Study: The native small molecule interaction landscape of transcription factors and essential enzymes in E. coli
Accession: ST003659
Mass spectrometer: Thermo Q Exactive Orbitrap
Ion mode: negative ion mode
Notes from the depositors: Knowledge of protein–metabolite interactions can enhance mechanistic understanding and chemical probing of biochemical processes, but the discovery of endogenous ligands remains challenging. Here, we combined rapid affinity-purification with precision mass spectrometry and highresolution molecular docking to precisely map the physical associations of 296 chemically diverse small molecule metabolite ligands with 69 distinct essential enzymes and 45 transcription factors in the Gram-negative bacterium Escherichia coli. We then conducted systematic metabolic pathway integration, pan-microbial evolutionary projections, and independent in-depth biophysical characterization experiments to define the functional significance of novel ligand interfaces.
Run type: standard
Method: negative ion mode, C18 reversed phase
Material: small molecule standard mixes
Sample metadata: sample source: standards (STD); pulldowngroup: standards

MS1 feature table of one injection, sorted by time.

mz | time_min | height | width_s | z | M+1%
339.254 | 4.68 | 6.0e4 | 7 | - | -
255.077 | 4.68 | 5.7e4 | 16 | - | -
750.761 | 4.68 | 5.7e4 | 11 | - | -
449.833 | 4.68 | 5.5e4 | 34 | - | -
690.793 | 4.68 | 5.3e4 | 22 | - | -
504.861 | 4.70 | 8.4e4 | 111 | - | -
724.764 | 4.70 | 5.5e4 | 29 | - | -
546.855 | 4.70 | 4.9e4 | 15 | - | -
238.895 | 4.70 | 4.9e4 | 90 | - | -
542.808 | 4.70 | 4.7e4 | 10 | - | -
510.834 | 4.70 | 4.4e4 | 23 | - | -
268.887 | 4.70 | 4.1e4 | 6 | - | -
223.976 | 4.70 | 3.6e4 | 8 | - | -
569.808 | 4.70 | 3.6e4 | 8 | - | -
440.845 | 4.71 | 5.6e4 | 40 | - | -
624.799 | 4.71 | 5.5e4 | 11 | - | -
710.751 | 4.71 | 4.6e4 | 32 | - | -
273.134 | 4.71 | 4.4e4 | 10 | - | -
610.781 | 4.73 | 7.8e4 | 80 | - | -
349.241 | 4.73 | 6.1e4 | 19 | - | -
284.267 | 4.73 | 5.5e4 | 27 | - | -
621.807 | 4.73 | 5.1e4 | 25 | - | -
441.835 | 4.73 | 5.0e4 | 17 | - | -
298.942 | 4.73 | 4.3e4 | 8 | - | -
472.852 | 4.74 | 8.4e4 | 139 | - | -
440.864 | 4.74 | 7.7e4 | 75 | - | -
494.822 | 4.74 | 6.9e4 | 116 | - | -
486.868 | 4.74 | 5.0e4 | 26 | - | -
704.757 | 4.74 | 4.8e4 | 20 | - | -
532.839 | 4.76 | 4.3e4 | 7 | - | -
347.169 | 4.78 | 9.6e4 | 6 | - | -
216.968 | 4.79 | 7.2e4 | 139 | - | -
580.826 | 4.79 | 6.0e4 | 58 | - | -
514.863 | 4.79 | 5.0e4 | 9 | - | -
450.887 | 4.79 | 5.0e4 | 11 | - | -
392.933 | 4.79 | 4.8e4 | 10 | - | -
448.844 | 4.82 | 4.6e4 | 5 | - | -
355.285 | 4.84 | 6.5e4 | 18 | - | -
246.001 | 4.84 | 4.3e4 | 7 | - | -
400.840 | 4.84 | 4.2e4 | 6 | - | -
299.222 | 4.86 | 7.9e4 | 23 | - | -
409.892 | 4.86 | 5.6e4 | 76 | - | -
583.823 | 4.86 | 5.3e4 | 9 | - | -
710.750 | 4.86 | 5.2e4 | 6 | - | -
270.926 | 4.86 | 5.1e4 | 52 | - | -
463.830 | 4.86 | 4.8e4 | 10 | - | -
411.854 | 4.87 | 4.4e4 | 19 | - | -
345.001 | 4.87 | 4.2e4 | 5 | - | -
624.761 | 4.89 | 9.9e4 | 84 | - | -
664.831 | 4.89 | 4.3e4 | 12 | - | -
353.269 | 4.90 | 6.5e4 | 45 | - | -
329.160 | 4.90 | 4.7e4 | 15 | - | -
570.821 | 4.92 | 8.4e4 | 81 | - | -
263.943 | 4.92 | 7.3e4 | 138 | - | -
315.112 | 4.92 | 6.4e4 | 9 | - | -
426.863 | 4.92 | 5.9e4 | 8 | - | -
576.829 | 4.94 | 6.2e4 | 18 | - | -
432.890 | 4.94 | 4.5e4 | 12 | - | -
405.267 | 4.94 | 4.1e4 | 5 | - | -
268.887 | 4.94 | 3.8e4 | 7 | - | -
766.739 | 4.95 | 5.2e4 | 16 | - | -
392.842 | 4.95 | 4.9e4 | 15 | - | -
654.774 | 4.95 | 4.6e4 | 5 | - | -
672.796 | 4.95 | 4.2e4 | 11 | - | -
407.847 | 4.95 | 4.1e4 | 7 | - | -
626.778 | 4.97 | 4.6e4 | 16 | - | -
466.810 | 4.97 | 4.1e4 | 6 | - | -
361.238 | 4.98 | 6.3e4 | 17 | - | -
371.280 | 4.98 | 5.1e4 | 6 | - | -
624.798 | 4.98 | 4.7e4 | 15 | - | -
414.866 | 4.98 | 3.8e4 | 9 | - | -
546.854 | 5.00 | 4.5e4 | 7 | - | -
231.985 | 5.00 | 4.4e4 | 6 | - | -
448.854 | 5.03 | 6.1e4 | 6 | - | -
670.752 | 5.03 | 5.7e4 | 9 | - | -
600.814 | 5.05 | 5.2e4 | 12 | - | -
238.895 | 5.05 | 4.2e4 | 9 | - | -
450.887 | 5.05 | 3.6e4 | 9 | - | -
364.864 | 5.06 | 5.1e4 | 19 | - | -
298.942 | 5.06 | 4.9e4 | 8 | - | -
562.832 | 5.08 | 6.8e4 | 82 | - | -
754.721 | 5.08 | 5.5e4 | 31 | - | -
448.843 | 5.08 | 5.0e4 | 16 | - | -
750.761 | 5.08 | 5.0e4 | 29 | - | -
505.833 | 5.08 | 4.2e4 | 7 | - | -
535.874 | 5.08 | 3.8e4 | 4 | - | -
366.949 | 5.08 | 3.7e4 | 6 | - | -
260.983 | 5.09 | 5.3e4 | 20 | - | -
623.803 | 5.09 | 5.2e4 | 5 | - | -
516.861 | 5.09 | 4.9e4 | 19 | - | -
202.989 | 5.09 | 3.8e4 | 8 | - | -
293.914 | 5.11 | 5.1e4 | 27 | - | -
313.274 | 5.13 | 6.3e4 | 7 | - | -
440.844 | 5.14 | 6.6e4 | 20 | - | -
425.871 | 5.14 | 5.2e4 | 73 | - | -
357.191 | 5.14 | 4.9e4 | 16 | - | -
396.847 | 5.14 | 4.0e4 | 5 | - | -
266.932 | 5.16 | 7.7e4 | 184 | - | -
295.227 | 5.16 | 7.3e4 | 47 | - | -
724.765 | 5.16 | 5.4e4 | 12 | - | -
266.916 | 5.16 | 4.7e4 | 10 | - | -
304.773 | 5.16 | 3.8e4 | 9 | - | -
506.859 | 5.17 | 6.2e4 | 72 | - | -
488.901 | 5.17 | 4.3e4 | 9 | - | -
706.771 | 5.19 | 9.5e4 | 93 | - | -
522.834 | 5.19 | 5.3e4 | 17 | - | -
808.716 | 5.19 | 3.6e4 | 7 | - | -
607.265 | 5.20 | 8.0e4 | 8 | - | -
822.696 | 5.20 | 6.1e4 | 32 | - | -
546.854 | 5.20 | 4.8e4 | 11 | - | -
182.945 | 5.22 | 4.7e4 | 10 | - | -
247.962 | 5.24 | 7.8e4 | 134 | - | -
503.129 | 5.24 | 7.4e4 | 7 | - | -
175.015 | 5.24 | 5.6e4 | 8 | - | -
204.951 | 5.24 | 4.5e4 | 7 | - | -
569.808 | 5.25 | 9.5e4 | 98 | - | -
315.149 | 5.25 | 8.5e4 | 6 | - | -
379.885 | 5.25 | 7.5e4 | 105 | - | -
313.151 | 5.25 | 6.6e4 | 4 | - | -
431.090 | 5.27 | 5.7e4 | 8 | - | -
850.692 | 5.27 | 5.4e4 | 12 | - | -
421.910 | 5.27 | 5.0e4 | 24 | - | -
298.156 | 5.28 | 4.8e4 | 8 | - | -
391.862 | 5.28 | 4.1e4 | 9 | - | -
654.774 | 5.30 | 7.9e4 | 31 | - | -
370.890 | 5.30 | 6.4e4 | 119 | - | -
325.274 | 5.30 | 6.2e4 | 15 | - | -
345.001 | 5.30 | 6.1e4 | 23 | - | -
462.850 | 5.30 | 5.2e4 | 10 | - | -
403.197 | 5.30 | 4.9e4 | 13 | - | -
507.824 | 5.32 | 6.5e4 | 54 | - | -
578.810 | 5.32 | 6.3e4 | 16 | - | -
623.803 | 5.32 | 5.6e4 | 10 | - | -
407.191 | 5.32 | 5.5e4 | 18 | - | -
489.828 | 5.32 | 5.1e4 | 8 | - | -
766.739 | 5.32 | 4.9e4 | 8 | - | -
342.944 | 5.32 | 4.5e4 | 10 | - | -
175.967 | 5.32 | 4.2e4 | 15 | - | -
311.222 | 5.33 | 5.0e4 | 6 | - | -
648.852 | 5.33 | 5.0e4 | 8 | - | -
532.838 | 5.33 | 4.6e4 | 9 | - | -
394.892 | 5.35 | 1.1e5 | 155 | - | -
526.830 | 5.35 | 7.8e4 | 106 | - | -
610.803 | 5.35 | 6.7e4 | 74 | - | -
463.829 | 5.35 | 6.3e4 | 22 | - | -
159.981 | 5.35 | 4.7e4 | 37 | - | -
433.847 | 5.36 | 1.1e5 | 98 | - | -
327.254 | 5.36 | 6.5e4 | 56 | - | -
560.850 | 5.36 | 6.3e4 | 12 | - | -
578.829 | 5.36 | 5.9e4 | 9 | - | -
518.841 | 5.38 | 1.0e5 | 133 | - | -
668.790 | 5.38 | 5.8e4 | 13 | - | -
449.832 | 5.38 | 4.7e4 | 8 | - | -
606.825 | 5.39 | 1.1e5 | 132 | - | -
397.332 | 5.39 | 6.9e4 | 11 | - | -
720.787 | 5.39 | 6.7e4 | 61 | - | -
329.160 | 5.39 | 6.2e4 | 31 | - | -
724.765 | 5.39 | 6.1e4 | 9 | - | -
278.950 | 5.39 | 5.7e4 | 35 | - | -
382.875 | 5.39 | 5.6e4 | 7 | - | -
374.187 | 5.39 | 5.6e4 | 8 | - | -
273.134 | 5.39 | 5.3e4 | 5 | - | -
664.775 | 5.41 | 9.0e4 | 79 | - | -
621.807 | 5.41 | 6.8e4 | 36 | - | -
536.850 | 5.41 | 6.5e4 | 81 | - | -
426.864 | 5.41 | 6.1e4 | 34 | - | -
357.191 | 5.41 | 5.3e4 | 17 | - | -
266.017 | 5.43 | 7.5e4 | 44 | - | -
684.731 | 5.43 | 5.4e4 | 9 | - | -
298.942 | 5.43 | 5.0e4 | 20 | - | -
562.795 | 5.44 | 7.6e4 | 73 | - | -
267.013 | 5.44 | 6.6e4 | 71 | - | -
506.858 | 5.44 | 5.7e4 | 12 | - | -
690.794 | 5.44 | 5.4e4 | 30 | - | -
225.185 | 5.46 | 8.5e4 | 20 | - | -
516.860 | 5.46 | 5.2e4 | 10 | - | -
431.228 | 5.46 | 4.6e4 | 9 | - | -
754.721 | 5.47 | 6.6e4 | 23 | - | -
623.802 | 5.47 | 5.8e4 | 14 | - | -
432.889 | 5.47 | 5.1e4 | 9 | - | -
782.771 | 5.49 | 6.0e4 | 20 | - | -
341.305 | 5.50 | 8.6e4 | 6 | - | -
638.798 | 5.50 | 7.9e4 | 46 | - | -
448.843 | 5.50 | 7.7e4 | 37 | - | -
850.690 | 5.50 | 6.4e4 | 11 | - | -
341.269 | 5.50 | 6.4e4 | 11 | - | -
488.901 | 5.50 | 5.6e4 | 11 | - | -
264.935 | 5.52 | 9.4e4 | 174 | - | -
594.163 | 5.52 | 4.7e4 | 9 | - | -
448.886 | 5.54 | 1.0e5 | 131 | - | -
466.845 | 5.54 | 7.3e4 | 110 | - | -
175.016 | 5.54 | 6.9e4 | 63 | - | -
360.900 | 5.54 | 6.3e4 | 80 | - | -
836.713 | 5.54 | 6.3e4 | 9 | - | -
280.032 | 5.54 | 5.1e4 | 19 | - | -
498.825 | 5.55 | 1.0e5 | 61 | - | -
462.864 | 5.55 | 7.5e4 | 74 | - | -
540.846 | 5.55 | 4.3e4 | 8 | - | -
560.831 | 5.57 | 1.0e5 | 230 | - | -
413.327 | 5.57 | 8.1e4 | 9 | - | -
